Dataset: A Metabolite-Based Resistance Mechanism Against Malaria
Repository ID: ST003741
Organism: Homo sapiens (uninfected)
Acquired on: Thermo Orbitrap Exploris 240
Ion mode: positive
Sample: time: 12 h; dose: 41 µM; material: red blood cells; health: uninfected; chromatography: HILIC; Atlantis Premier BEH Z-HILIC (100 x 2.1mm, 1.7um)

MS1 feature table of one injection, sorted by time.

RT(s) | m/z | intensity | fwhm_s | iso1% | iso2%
684 | 75.0999 | 5.1e5 | 4 | - | -
684 | 74.0955 | 3.6e5 | 6 | - | -
684 | 890.5880 | 1.0e5 | 10 | - | -
690 | 309.1290 | 1.7e5 | 8 | 15 | -
690 | 252.1076 | 1.1e5 | 7 | - | -
691 | 374.2395 | 7.0e4 | 7 | - | -
693 | 457.1682 | 3.5e5 | 9 | 18 | 10
693 | 233.6546 | 7.0e4 | 15 | - | -
694 | 797.1589 | 1.0e5 | 13 | - | -
696 | 179.6298 | 2.0e5 | 5 | - | -
696 | 74.0948 | 1.2e5 | 12 | - | -
696 | 891.0589 | 7.6e4 | 7 | - | -
697 | 194.1173 | 3.4e5 | 9 | - | -
697 | 474.1033 | 1.5e5 | 7 | 19 | -
698 | 757.2511 | 8.7e4 | 5 | - | -
698 | 841.5564 | 1.4e5 | 8 | - | -
698 | 797.2120 | 1.1e5 | 9 | - | -
699 | 841.2775 | 2.0e5 | 5 | - | -
699 | 797.3173 | 7.9e4 | 8 | - | -
699 | 846.8295 | 7.5e4 | 5 | - | -
699 | 757.4012 | 7.0e4 | 5 | - | -
701 | 796.8429 | 1.0e5 | 5 | - | -
702 | 113.1072 | 4.5e5 | 237 | - | -
702 | 284.2065 | 1.3e5 | 236 | - | -
702 | 90.0912 | 1.2e5 | 336 | - | -
702 | 890.4701 | 8.3e4 | 21 | - | -
702 | 840.9982 | 7.8e4 | 9 | - | -
703 | 797.0012 | 2.3e5 | 5 | - | -
703 | 841.7231 | 8.6e4 | 6 | - | -
704 | 184.9853 | 6.3e5 | 121 | 6 | 41
704 | 841.2781 | 3.2e5 | 15 | - | -
704 | 185.6299 | 2.8e5 | 9 | - | -
704 | 841.1673 | 2.5e5 | 6 | - | -
704 | 411.2963 | 1.6e5 | 21 | - | -
704 | 137.0455 | 1.5e5 | 5 | - | -
704 | 206.6504 | 1.2e5 | 23 | - | -
704 | 370.2463 | 1.0e5 | 12 | - | -
704 | 757.4518 | 9.2e4 | 10 | - | -
704 | 757.3018 | 8.5e4 | 6 | - | -
705 | 851.9718 | 7.2e4 | 9 | 70 | -
705 | 344.2275 | 7.1e4 | 285 | - | -
706 | 841.5563 | 1.7e5 | 12 | - | -
706 | 893.2922 | 9.4e4 | 5 | - | -
706 | 180.1315 | 8.1e4 | 5 | - | -
707 | 357.2609 | 2.7e5 | 11 | - | -
707 | 357.2345 | 2.7e5 | 14 | - | -
707 | 797.0535 | 2.2e5 | 8 | - | -
707 | 100.1119 | 1.8e5 | 350 | - | -
707 | 757.1501 | 8.5e4 | 11 | - | -
707 | 796.2619 | 7.2e4 | 12 | - | -
708 | 194.1173 | 4.2e5 | 7 | - | -
708 | 841.5016 | 2.3e5 | 5 | - | -
708 | 890.5285 | 1.5e5 | 19 | - | -
708 | 841.1106 | 1.4e5 | 10 | - | -
708 | 306.0930 | 1.4e5 | 6 | - | -
708 | 179.6270 | 1.3e5 | 12 | - | -
708 | 889.8809 | 8.8e4 | 8 | - | -
708 | 797.4235 | 8.4e4 | 15 | - | -
708 | 843.6102 | 8.1e4 | 12 | - | -
708 | 891.1183 | 7.6e4 | 17 | - | -
709 | 890.7652 | 2.8e5 | 15 | - | -
709 | 841.3336 | 2.8e5 | 11 | - | -
709 | 890.7059 | 2.6e5 | 6 | - | -
709 | 797.2111 | 1.7e5 | 10 | - | -
709 | 891.0597 | 1.1e5 | 12 | - | -
709 | 446.2603 | 1.1e5 | 7 | - | -
709 | 357.2691 | 1.1e5 | 12 | - | -
709 | 408.9918 | 1.0e5 | 18 | - | -
709 | 490.2503 | 8.1e4 | 7 | - | -
709 | 799.3688 | 7.5e4 | 14 | - | -
710 | 757.3511 | 9.8e4 | 16 | - | -
710 | 447.9709 | 8.7e4 | 6 | - | -
710 | 309.1290 | 8.2e4 | 7 | - | -
710 | 446.0001 | 7.7e4 | 14 | - | -
710 | 292.0959 | 1.8e5 | 6 | - | -
710 | 797.2649 | 1.5e5 | 9 | - | -
710 | 199.6416 | 8.1e4 | 13 | - | -
710 | 799.2640 | 7.7e4 | 12 | - | -
710 | 757.1007 | 7.4e4 | 14 | - | -
711 | 358.2466 | 4.7e5 | 15 | - | -
711 | 841.3901 | 3.4e5 | 4 | - | -
711 | 841.4454 | 3.0e5 | 9 | - | -
711 | 890.8237 | 2.2e5 | 8 | - | -
711 | 890.5879 | 1.9e5 | 6 | - | -
711 | 796.8952 | 1.8e5 | 4 | - | -
711 | 796.9479 | 1.6e5 | 7 | - | -
711 | 179.1313 | 1.6e5 | 10 | - | -
711 | 840.5543 | 1.1e5 | 10 | 128 | -
711 | 841.6669 | 1.0e5 | 15 | - | -
711 | 89.3129 | 9.1e4 | 13 | - | -
711 | 799.5279 | 8.9e4 | 5 | - | -
711 | 860.4465 | 7.7e4 | 11 | - | -
712 | 194.1173 | 4.0e5 | 9 | - | -
712 | 428.2863 | 3.4e5 | 11 | 22 | -
712 | 387.0098 | 2.6e5 | 15 | 15 | -
712 | 719.0827 | 2.6e5 | 12 | 28 | -
712 | 797.1063 | 2.5e5 | 10 | - | -
712 | 797.1587 | 2.3e5 | 14 | - | -
712 | 841.6118 | 1.8e5 | 7 | - | -
712 | 428.0274 | 9.9e4 | 15 | - | -
712 | 303.0677 | 8.2e4 | 6 | - | -
712 | 144.9820 | 7.9e4 | 21 | - | -
713 | 890.6466 | 2.0e5 | 16 | - | -
713 | 350.0511 | 1.4e5 | 13 | - | -
713 | 757.2511 | 1.0e5 | 8 | - | -
713 | 394.1119 | 8.6e4 | 15 | - | -
713 | 132.0766 | 8.3e4 | 8 | - | -
713 | 538.0109 | 8.3e4 | 9 | - | -
713 | 735.0473 | 7.6e4 | 7 | - | -
714 | 482.0914 | 4.9e5 | 8 | 15 | -
714 | 393.0178 | 1.7e5 | 15 | - | -
714 | 799.3156 | 9.9e4 | 12 | - | -
714 | 349.0687 | 8.3e4 | 10 | - | -
714 | 860.6128 | 7.9e4 | 5 | - | -
714 | 482.4046 | 7.5e4 | 139 | - | -
714 | 535.0026 | 7.0e4 | 9 | - | -
715 | 841.2227 | 3.6e5 | 11 | - | -
715 | 890.8827 | 1.8e5 | 10 | - | -
715 | 335.0636 | 1.4e5 | 40 | - | -
715 | 138.0581 | 1.3e5 | 6 | - | -
715 | 799.4750 | 8.3e4 | 11 | - | -
715 | 88.0392 | 7.5e4 | 9 | - | -
715 | 432.0563 | 7.4e4 | 7 | - | -
715 | 233.0667 | 7.3e4 | 14 | - | -
716 | 205.0817 | 9.2e4 | 6 | - | -
717 | 891.0002 | 1.6e5 | 5 | - | -
717 | 890.9421 | 1.4e5 | 8 | - | -
718 | 336.1398 | 2.4e5 | 7 | - | -
718 | 797.3172 | 1.4e5 | 5 | - | -
719 | 249.1079 | 1.5e5 | 7 | - | -
720 | 75.0996 | 5.9e5 | 183 | - | -
720 | 273.9881 | 1.4e5 | 12 | - | -
720 | 232.9615 | 1.2e5 | 13 | - | -
723 | 494.8111 | 4.4e5 | 4 | 14 | -
723 | 303.8834 | 2.0e5 | 5 | - | -
723 | 470.8111 | 1.2e5 | 5 | - | -
723 | 448.9793 | 1.2e5 | 8 | - | -
723 | 511.8378 | 8.8e4 | 5 | - | -
723 | 535.8377 | 7.4e4 | 5 | - | -
723 | 512.8217 | 7.2e4 | 5 | - | -
723 | 158.9611 | 7.1e4 | 6 | - | -
726 | 175.1439 | 3.4e5 | 7 | 9 | -
726 | 254.9935 | 2.9e5 | 11 | - | -
726 | 504.1234 | 1.3e5 | 9 | 18 | -
727 | 110.0711 | 1.9e5 | 8 | - | -
727 | 261.0136 | 9.0e4 | 10 | - | -
727 | 274.1032 | 7.8e4 | 7 | - | -
727 | 161.0934 | 7.2e4 | 8 | - | -
728 | 258.0017 | 1.6e5 | 10 | - | -
728 | 115.0879 | 1.6e5 | 7 | - | -
728 | 178.0585 | 1.4e5 | 8 | - | -
729 | 111.0551 | 9.0e4 | 13 | - | -
731 | 841.2226 | 1.9e5 | 10 | - | -
733 | 130.0861 | 1.9e5 | 12 | - | -
733 | 721.1440 | 7.2e4 | 6 | - | -
735 | 189.1625 | 3.5e5 | 4 | - | -
735 | 574.0939 | 1.2e5 | 8 | - | -
735 | 189.1662 | 1.2e5 | 6 | - | -
736 | 757.2512 | 1.1e5 | 11 | - | -
736 | 73.7907 | 9.0e4 | 6 | - | -
737 | 657.3729 | 1.1e5 | 16 | 84 | -
738 | 757.3014 | 1.2e5 | 7 | - | -
738 | 796.8427 | 9.0e4 | 9 | - | -
738 | 759.3016 | 7.5e4 | 20 | - | -
738 | 840.4993 | 7.3e4 | 20 | - | -
739 | 686.0974 | 3.4e5 | 8 | 23 | -
739 | 73.7911 | 2.2e5 | 6 | - | -
739 | 797.2648 | 1.6e5 | 20 | - | -
739 | 263.0524 | 1.2e5 | 17 | - | -
739 | 147.1684 | 1.0e5 | 21 | - | -
739 | 702.0719 | 7.0e4 | 8 | - | -
740 | 764.0403 | 8.2e4 | 8 | 46 | -
741 | 891.0587 | 1.3e5 | 15 | - | -
741 | 656.8820 | 8.0e4 | 18 | - | -
742 | 757.2008 | 1.4e5 | 7 | - | -
742 | 757.3516 | 1.1e5 | 6 | - | -
744 | 797.4230 | 8.8e4 | 9 | - | -
744 | 799.1578 | 7.1e4 | 19 | - | -
745 | 841.6122 | 1.5e5 | 17 | - | -
745 | 890.4694 | 1.4e5 | 6 | - | -
745 | 841.6663 | 8.6e4 | 6 | - | -
745 | 759.5018 | 8.3e4 | 7 | - | -
745 | 586.3367 | 7.4e4 | 12 | - | -
746 | 205.1544 | 1.1e5 | 16 | - | -
746 | 621.8552 | 9.4e4 | 9 | 44 | -
747 | 799.4756 | 7.7e4 | 14 | - | -
747 | 890.4111 | 7.0e4 | 16 | - | -
748 | 74.0972 | 2.9e5 | 4 | - | -
748 | 796.9486 | 2.2e5 | 5 | - | -
749 | 796.7895 | 8.2e4 | 11 | - | -
749 | 840.3318 | 7.5e4 | 17 | - | -
751 | 840.9992 | 8.3e4 | 9 | - | -
756 | 274.1031 | 7.5e4 | 6 | - | -
756 | 847.0528 | 7.4e4 | 5 | - | -
760 | 757.1518 | 8.7e4 | 12 | - | -
765 | 240.1804 | 1.5e5 | 220 | - | -
765 | 721.2870 | 7.2e4 | 10 | - | -
766 | 188.1755 | 1.3e5 | 7 | - | -
768 | 213.0901 | 7.6e4 | 8 | - | -
770 | 243.1574 | 1.9e5 | 10 | 26 | -
773 | 757.2513 | 1.2e5 | 11 | - | -
773 | 843.7234 | 8.2e4 | 7 | - | -
773 | 103.1228 | 7.6e4 | 56 | - | -
773 | 843.5551 | 7.5e4 | 12 | - | -
774 | 796.9482 | 2.4e5 | 14 | - | -
775 | 842.6106 | 7.4e4 | 11 | - | -
775 | 797.5282 | 7.1e4 | 17 | - | -
777 | 399.1441 | 4.1e5 | 8 | 16 | -
777 | 374.3009 | 9.8e4 | 16 | - | -
777 | 614.3468 | 7.8e4 | 21 | - | -
777 | 799.4748 | 7.5e4 | 8 | - | -
778 | 799.2643 | 8.6e4 | 14 | - | -
780 | 118.0861 | 5.0e5 | 209 | - | -
780 | 194.1173 | 4.3e5 | 80 | - | -
782 | 757.1014 | 1.2e5 | 12 | 56 | -
783 | 70.0650 | 3.4e5 | 6 | - | -
783 | 757.2015 | 2.4e5 | 12 | - | -
783 | 840.4440 | 1.1e5 | 5 | 119 | -
783 | 759.3519 | 8.1e4 | 12 | - | -
784 | 799.2113 | 1.5e5 | 7 | 35 | -
784 | 796.8429 | 1.3e5 | 14 | - | -
784 | 300.2013 | 1.2e5 | 340 | - | -
784 | 888.1137 | 9.8e4 | 8 | 44 | -
784 | 799.5298 | 8.1e4 | 6 | - | -
784 | 273.1384 | 7.9e4 | 45 | - | -
784 | 840.6101 | 7.5e4 | 23 | 176 | -
784 | 847.0001 | 7.3e4 | 6 | - | -
784 | 796.4734 | 6.9e4 | 5 | - | -
785 | 890.8831 | 6.7e5 | 4 | 10 | -
785 | 197.1007 | 3.3e5 | 10 | - | -
785 | 158.0923 | 3.1e5 | 6 | - | -
785 | 295.0775 | 2.9e5 | 10 | - | -
785 | 129.1134 | 2.4e5 | 10 | - | -
785 | 846.8873 | 1.9e5 | 10 | - | -
785 | 757.5019 | 1.7e5 | 8 | - | -
785 | 112.0868 | 1.7e5 | 10 | - | -
785 | 891.1172 | 1.3e5 | 11 | - | -
785 | 893.3534 | 1.3e5 | 6 | - | -
785 | 213.0746 | 1.2e5 | 9 | - | -
785 | 838.8872 | 9.3e4 | 9 | - | -
785 | 182.1359 | 8.4e4 | 6 | - | -
785 | 891.2362 | 8.1e4 | 8 | - | -
785 | 798.4228 | 7.5e4 | 7 | - | -
785 | 841.1673 | 4.6e5 | 8 | - | -
785 | 797.3175 | 3.3e5 | 16 | - | -
785 | 180.1355 | 3.1e5 | 6 | - | -
785 | 890.4700 | 2.5e5 | 8 | - | -
785 | 447.2070 | 1.6e5 | 6 | - | -
785 | 757.4518 | 1.4e5 | 6 | - | -
785 | 779.5180 | 1.3e5 | 6 | - | -
785 | 157.1082 | 1.2e5 | 7 | - | -
785 | 843.7797 | 8.7e4 | 10 | - | -
785 | 614.6810 | 7.4e4 | 24 | - | -
786 | 349.2303 | 5.6e5 | 6 | 13 | -
786 | 130.0974 | 3.5e5 | 8 | - | -
786 | 890.4104 | 2.8e5 | 4 | - | -
786 | 896.5275 | 2.0e5 | 5 | - | -
786 | 802.3134 | 1.3e5 | 8 | - | -
786 | 842.0539 | 1.0e5 | 4 | - | -
786 | 355.2505 | 1.0e5 | 6 | - | -
786 | 567.1660 | 9.6e4 | 7 | - | -
786 | 759.6018 | 8.0e4 | 6 | - | -
786 | 523.1656 | 7.9e4 | 10 | - | -
786 | 889.8208 | 7.7e4 | 8 | - | -
786 | 840.3325 | 7.2e4 | 17 | - | -
786 | 721.1934 | 7.0e4 | 15 | - | -
787 | 841.0001 | 1.4e5 | 12 | - | -
787 | 375.2235 | 1.4e5 | 6 | - | -
787 | 840.2772 | 1.1e5 | 11 | - | -
787 | 846.5537 | 1.1e5 | 8 | - | -
787 | 857.3683 | 8.9e4 | 7 | - | -
787 | 721.2398 | 8.3e4 | 11 | - | -
787 | 721.4304 | 8.0e4 | 3 | - | -
787 | 799.4768 | 7.5e4 | 6 | - | -
787 | 857.1677 | 7.2e4 | 7 | - | -
788 | 852.1392 | 1.1e5 | 9 | 103 | -
788 | 757.0513 | 9.8e4 | 13 | - | -
788 | 893.2349 | 9.6e4 | 12 | - | -
788 | 145.1083 | 7.4e4 | 5 | - | -
788 | 393.3388 | 7.2e4 | 40 | - | -
789 | 127.0977 | 2.5e5 | 12 | - | -
789 | 841.6123 | 1.8e5 | 7 | - | -
789 | 759.4521 | 8.1e4 | 5 | - | -
790 | 889.7633 | 7.7e4 | 8 | - | -
791 | 840.3878 | 9.4e4 | 15 | - | -
791 | 275.9343 | 9.0e4 | 27 | - | -
792 | 236.9568 | 9.8e4 | 45 | - | -
793 | 249.0716 | 1.3e5 | 7 | - | -
793 | 293.9071 | 9.5e4 | 16 | - | -
793 | 332.8845 | 7.8e4 | 18 | - | -
794 | 430.8614 | 1.8e5 | 14 | - | -
794 | 190.9571 | 9.5e4 | 23 | - | -
794 | 371.0359 | 7.8e4 | 19 | - | -
795 | 188.9575 | 8.8e4 | 25 | - | -
796 | 431.0723 | 5.7e5 | 7 | 12 | -
796 | 74.0975 | 1.2e5 | 4 | - | -
796 | 843.8338 | 8.6e4 | 20 | - | -
796 | 373.9111 | 8.5e4 | 17 | - | -
797 | 74.0970 | 2.8e5 | 6 | - | -
797 | 308.0639 | 1.4e5 | 7 | - | -
798 | 799.2652 | 1.6e5 | 5 | - | -
798 | 846.7206 | 1.2e5 | 19 | - | -
798 | 218.9840 | 9.4e4 | 48 | - | -
803 | 89.0974 | 3.2e5 | 10 | - | -
803 | 757.4012 | 2.0e5 | 7 | - | -
803 | 889.7631 | 8.5e4 | 6 | - | -
804 | 74.0955 | 2.8e5 | 4 | - | -
805 | 130.0861 | 5.8e5 | 7 | 6 | -
805 | 843.6675 | 1.7e5 | 6 | - | -
805 | 841.7239 | 1.6e5 | 6 | - | -
805 | 136.1062 | 1.3e5 | 7 | - | -
805 | 169.0946 | 1.2e5 | 9 | - | -
805 | 896.4100 | 1.0e5 | 10 | - | -
805 | 794.7363 | 7.3e4 | 15 | - | -
805 | 798.3175 | 7.1e4 | 6 | - | -
806 | 132.0766 | 8.3e4 | 45 | - | -
807 | 800.1569 | 7.2e4 | 6 | - | -
809 | 797.4759 | 9.2e4 | 6 | 48 | -
811 | 846.9434 | 8.0e4 | 6 | - | -
811 | 375.3213 | 1.9e5 | 93 | 22 | -
811 | 846.7207 | 1.2e5 | 21 | - | -
811 | 425.1962 | 9.0e4 | 10 | - | -
811 | 838.9423 | 7.4e4 | 11 | - | -
811 | 843.5556 | 7.3e4 | 23 | - | -
812 | 205.1180 | 1.9e5 | 6 | - | -
813 | 262.1395 | 1.4e5 | 9 | - | -
814 | 757.0011 | 8.4e4 | 18 | - | -
814 | 799.5280 | 8.1e4 | 7 | - | -
815 | 349.2077 | 1.4e5 | 7 | - | -
815 | 796.3163 | 7.8e4 | 10 | - | -
815 | 844.5537 | 7.0e4 | 6 | - | -
816 | 337.1714 | 2.4e5 | 13 | 14 | -
816 | 489.1140 | 1.5e5 | 7 | - | -
816 | 846.9987 | 7.5e4 | 13 | - | -
817 | 796.4215 | 9.1e4 | 8 | - | -
817 | 896.2913 | 8.5e4 | 19 | - | -
817 | 759.3024 | 8.4e4 | 17 | - | -
817 | 838.7753 | 7.2e4 | 12 | - | -
817 | 798.1047 | 7.0e4 | 14 | - | -
818 | 796.7370 | 7.9e4 | 7 | - | -
818 | 839.4415 | 7.7e4 | 7 | - | -
819 | 891.7639 | 1.0e5 | 7 | - | -
819 | 842.0555 | 8.9e4 | 11 | - | -
820 | 838.8326 | 8.7e4 | 6 | - | -
820 | 757.6529 | 7.9e4 | 5 | - | -
821 | 374.3009 | 8.7e4 | 9 | - | -
822 | 858.2257 | 8.8e4 | 4 | - | -
822 | 838.8883 | 7.5e4 | 6 | - | -
822 | 887.2902 | 7.4e4 | 6 | - | -
823 | 351.2056 | 2.9e5 | 6 | - | -
823 | 843.7233 | 1.5e5 | 9 | - | -
823 | 896.7620 | 1.5e5 | 6 | - | -
823 | 721.5265 | 1.2e5 | 6 | - | -
823 | 796.6835 | 8.5e4 | 5 | - | -
823 | 888.4674 | 7.9e4 | 6 | - | -
823 | 799.6339 | 7.5e4 | 11 | - | -
823 | 837.9960 | 7.4e4 | 13 | 91 | -
823 | 146.1603 | 1.2e5 | 5 | - | -
823 | 888.0554 | 9.3e4 | 6 | - | -
823 | 857.5681 | 8.7e4 | 6 | - | -
823 | 894.1156 | 8.6e4 | 14 | - | -
824 | 757.3518 | 3.6e5 | 17 | - | -
824 | 889.6464 | 1.4e5 | 6 | - | -
824 | 888.1161 | 1.4e5 | 12 | - | -
824 | 146.1682 | 1.2e5 | 9 | - | -
824 | 896.3518 | 1.1e5 | 5 | - | -
824 | 891.5866 | 1.1e5 | 10 | - | -
824 | 837.2184 | 9.5e4 | 7 | - | -
824 | 723.3822 | 9.3e4 | 9 | - | -
824 | 891.8807 | 9.1e4 | 10 | - | -
824 | 275.0377 | 8.0e4 | 9 | - | -
824 | 373.0143 | 8.0e4 | 15 | - | -
824 | 842.8896 | 7.6e4 | 9 | - | -
824 | 887.2336 | 7.1e4 | 5 | - | -
825 | 129.1385 | 4.4e5 | 8 | - | -
825 | 890.4114 | 2.3e5 | 17 | - | -
825 | 721.3831 | 1.5e5 | 6 | - | -
825 | 843.3897 | 1.4e5 | 6 | - | -
825 | 483.1223 | 1.2e5 | 8 | - | -
825 | 894.1720 | 1.2e5 | 15 | - | -
825 | 112.1119 | 1.1e5 | 7 | - | -
825 | 896.4102 | 1.1e5 | 20 | - | -
825 | 121.0872 | 9.5e4 | 9 | - | -
825 | 894.0542 | 8.7e4 | 13 | - | -
825 | 891.4705 | 8.7e4 | 13 | - | -
825 | 385.1455 | 8.6e4 | 7 | - | -
825 | 758.6015 | 8.3e4 | 12 | - | -
825 | 893.5868 | 8.2e4 | 7 | - | -
825 | 235.0221 | 8.1e4 | 9 | - | -
825 | 887.9976 | 8.0e4 | 6 | - | -
825 | 155.0789 | 7.7e4 | 9 | - | -
826 | 225.1265 | 5.1e5 | 9 | - | -
826 | 357.2163 | 3.2e5 | 5 | - | -
826 | 203.2228 | 3.0e5 | 6 | - | -
826 | 138.1138 | 2.9e5 | 6 | - | -
826 | 893.2939 | 1.8e5 | 9 | - | -
826 | 321.1064 | 1.1e5 | 7 | - | -
826 | 688.4563 | 1.0e5 | 9 | - | -
826 | 245.2334 | 1.0e5 | 7 | - | -
826 | 837.4404 | 9.9e4 | 7 | - | -
